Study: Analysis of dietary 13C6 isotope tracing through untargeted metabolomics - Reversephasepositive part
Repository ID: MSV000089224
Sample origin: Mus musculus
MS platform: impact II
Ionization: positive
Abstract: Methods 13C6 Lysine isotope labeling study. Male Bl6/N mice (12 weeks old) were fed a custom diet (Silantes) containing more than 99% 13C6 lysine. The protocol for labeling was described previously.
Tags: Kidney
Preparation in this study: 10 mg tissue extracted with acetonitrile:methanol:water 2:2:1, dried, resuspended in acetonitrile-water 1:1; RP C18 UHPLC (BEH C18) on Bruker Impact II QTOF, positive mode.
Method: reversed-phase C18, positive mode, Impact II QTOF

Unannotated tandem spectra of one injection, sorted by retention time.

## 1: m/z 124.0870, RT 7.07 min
mz_array = [44.016, 57.938, 61.043, 62.045]
intensity_array = [191, 81, 999, 48]

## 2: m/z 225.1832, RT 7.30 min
mz_array = [56.944, 71.932, 72.940, 83.089, 99.972, 101.943, 111.047, 116.974, 117.983, 126.969, 127.976, 128.949, 129.972, 143.959, 145.930, 161.971, 163.940, 163.967, 225.183]
intensity_array = [64, 62, 49, 54, 81, 87, 70, 63, 61, 64, 71, 76, 66, 59, 347, 50, 56, 52, 999]

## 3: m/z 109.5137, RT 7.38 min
mz_array = [55.937, 57.938, 59.933, 69.996, 72.940, 75.000, 78.001, 79.002, 79.999, 81.940, 82.999, 83.999, 84.948, 84.997, 87.007, 88.007, 89.004, 93.004, 97.012, 98.005, 99.000, 106.017]
intensity_array = [75, 777, 246, 83, 94, 64, 238, 562, 120, 53, 59, 257, 57, 121, 178, 999, 341, 119, 358, 184, 103, 52]

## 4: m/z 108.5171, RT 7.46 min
mz_array = [55.938, 57.938, 59.933, 72.939, 74.940, 78.001, 79.002, 80.000, 81.939, 83.001, 83.999, 84.947, 84.997, 86.010, 87.007, 88.007, 89.005, 93.004, 97.012, 98.003, 98.962, 106.017]
intensity_array = [125, 873, 159, 49, 41, 202, 602, 115, 45, 45, 336, 49, 41, 46, 215, 999, 84, 75, 501, 286, 65, 66]

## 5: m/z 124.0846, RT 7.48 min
mz_array = [44.016, 55.938, 57.937, 61.042, 70.015, 80.053, 84.962, 124.088]
intensity_array = [174, 68, 106, 999, 47, 66, 80, 80]

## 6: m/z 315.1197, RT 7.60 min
mz_array = [77.041, 105.035, 106.040, 149.061, 150.064]
intensity_array = [128, 677, 61, 999, 91]

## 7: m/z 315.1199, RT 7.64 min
mz_array = [77.041, 105.035, 106.039, 149.061, 150.064]
intensity_array = [133, 646, 41, 999, 96]

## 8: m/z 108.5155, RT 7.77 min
mz_array = [55.937, 57.938, 59.934, 65.995, 69.996, 72.940, 74.941, 78.002, 79.002, 79.999, 80.944, 82.999, 83.999, 87.007, 88.007, 89.003, 93.005, 94.002, 97.012, 98.003, 98.962, 106.017]
intensity_array = [49, 696, 75, 47, 42, 50, 35, 165, 394, 40, 43, 38, 236, 164, 999, 108, 131, 43, 432, 230, 46, 73]

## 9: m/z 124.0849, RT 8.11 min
mz_array = [44.016, 57.937, 61.043, 75.951, 80.051, 84.962, 98.964, 116.976, 124.086]
intensity_array = [200, 230, 999, 48, 49, 56, 61, 82, 48]

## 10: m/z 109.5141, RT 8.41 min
mz_array = [57.938, 59.933, 69.996, 74.940, 75.001, 79.002, 79.999, 81.940, 83.999, 84.948, 84.997, 87.007, 88.007, 89.005, 93.005, 97.012, 98.005, 98.963, 99.000, 106.017, 107.014]
intensity_array = [682, 270, 51, 31, 39, 556, 204, 34, 269, 40, 102, 85, 999, 330, 97, 401, 211, 53, 104, 63, 39]

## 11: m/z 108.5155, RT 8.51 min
mz_array = [57.938, 59.933, 65.995, 69.997, 75.001, 78.001, 79.002, 79.999, 82.999, 83.940, 84.000, 84.947, 84.998, 87.007, 88.007, 89.005, 93.005, 97.012, 98.003, 98.963, 106.017]
intensity_array = [973, 106, 34, 70, 37, 78, 659, 61, 45, 39, 299, 31, 54, 113, 999, 75, 146, 480, 226, 77, 63]

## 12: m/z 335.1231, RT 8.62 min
mz_array = [105.036, 106.039, 149.061, 335.120]
intensity_array = [101, 123, 694, 999]

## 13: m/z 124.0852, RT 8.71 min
mz_array = [42.037, 44.016, 57.938, 59.933, 61.043, 62.038, 74.941, 84.961, 85.937, 116.974, 124.089]
intensity_array = [124, 156, 346, 84, 999, 47, 47, 63, 43, 49, 92]

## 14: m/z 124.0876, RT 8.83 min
mz_array = [42.037, 44.016, 57.938, 59.934, 61.043, 88.025, 116.977, 124.089]
intensity_array = [71, 186, 167, 105, 999, 41, 70, 122]

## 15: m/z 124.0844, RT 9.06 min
mz_array = [42.037, 44.016, 57.937, 59.932, 61.043, 62.046, 75.951, 80.053, 84.963, 107.076, 116.974]
intensity_array = [144, 126, 130, 62, 999, 44, 41, 64, 64, 48, 44]

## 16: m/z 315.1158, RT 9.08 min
mz_array = [77.042, 91.057, 105.035, 149.061, 150.064]
intensity_array = [215, 52, 569, 999, 123]

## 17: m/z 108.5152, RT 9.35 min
mz_array = [57.938, 59.933, 69.996, 79.002, 79.999, 84.000, 84.948, 84.997, 88.007, 89.005, 93.005, 97.012, 98.003, 98.963, 106.017]
intensity_array = [813, 62, 31, 550, 52, 198, 35, 38, 999, 105, 79, 474, 250, 59, 79]

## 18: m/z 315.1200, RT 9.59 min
mz_array = [77.041, 105.036, 106.039, 149.061, 150.064]
intensity_array = [244, 566, 84, 999, 106]

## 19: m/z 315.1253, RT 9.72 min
mz_array = [77.041, 91.055, 105.035, 106.039, 149.060, 150.063]
intensity_array = [112, 50, 636, 39, 999, 44]

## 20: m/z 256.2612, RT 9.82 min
mz_array = [88.078, 105.036, 115.965, 149.063, 215.888, 256.259]
intensity_array = [56, 39, 43, 61, 137, 999]

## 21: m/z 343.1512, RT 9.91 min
mz_array = [77.042, 105.036, 106.040, 163.076, 164.079, 341.255]
intensity_array = [186, 950, 57, 999, 140, 54]

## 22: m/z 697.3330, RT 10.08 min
mz_array = [147.118, 239.045, 295.110, 337.017, 338.022, 365.130, 393.077, 394.083, 469.101, 525.167, 526.169, 581.227, 582.227, 583.230, 637.287, 638.291, 639.289, 659.264]
intensity_array = [122, 62, 46, 300, 60, 46, 301, 98, 45, 358, 67, 965, 224, 40, 999, 400, 46, 180]

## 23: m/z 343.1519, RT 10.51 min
mz_array = [71.088, 77.041, 101.060, 105.036, 106.036, 129.054, 163.076, 164.079]
intensity_array = [41, 70, 61, 967, 44, 50, 999, 155]

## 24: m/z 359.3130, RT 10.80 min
mz_array = [57.073, 67.057, 69.073, 71.088, 77.042, 81.072, 85.104, 95.088, 97.103, 105.036, 106.039, 109.103, 111.119, 137.133, 163.076, 164.080, 249.254, 267.266, 268.270, 285.274, 341.299, 342.302]
intensity_array = [169, 31, 43, 146, 42, 50, 67, 76, 62, 768, 50, 80, 52, 33, 999, 120, 30, 151, 33, 30, 216, 31]

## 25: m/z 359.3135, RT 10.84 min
mz_array = [57.073, 71.089, 77.041, 81.073, 85.104, 95.087, 97.104, 105.036, 109.103, 123.119, 137.134, 163.076, 164.080, 267.265, 341.299]
intensity_array = [73, 70, 39, 62, 31, 80, 35, 678, 38, 40, 32, 999, 116, 78, 95]

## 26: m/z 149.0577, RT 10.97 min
mz_array = [51.026, 61.042, 62.932, 64.930, 77.041, 88.078, 105.035, 105.956, 123.966, 133.960, 149.060]
intensity_array = [79, 54, 76, 506, 252, 174, 999, 207, 215, 214, 516]

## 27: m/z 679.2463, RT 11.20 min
mz_array = [337.098, 338.101, 365.129, 366.132]
intensity_array = [531, 104, 999, 249]

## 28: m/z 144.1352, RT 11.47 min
mz_array = [57.073, 62.932, 64.930, 71.052, 71.064, 88.079, 89.081, 103.958, 105.956, 121.967, 123.966, 131.963, 133.962]
intensity_array = [91, 708, 212, 83, 52, 999, 58, 196, 61, 192, 118, 244, 97]

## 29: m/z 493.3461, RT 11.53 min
mz_array = [57.073, 67.057, 74.099, 109.103, 127.112, 327.248, 328.252, 329.251, 349.227]
intensity_array = [999, 82, 93, 166, 420, 482, 157, 153, 907]

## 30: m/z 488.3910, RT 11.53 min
mz_array = [57.073, 109.103, 127.112, 327.247, 328.250]
intensity_array = [324, 42, 130, 999, 203]
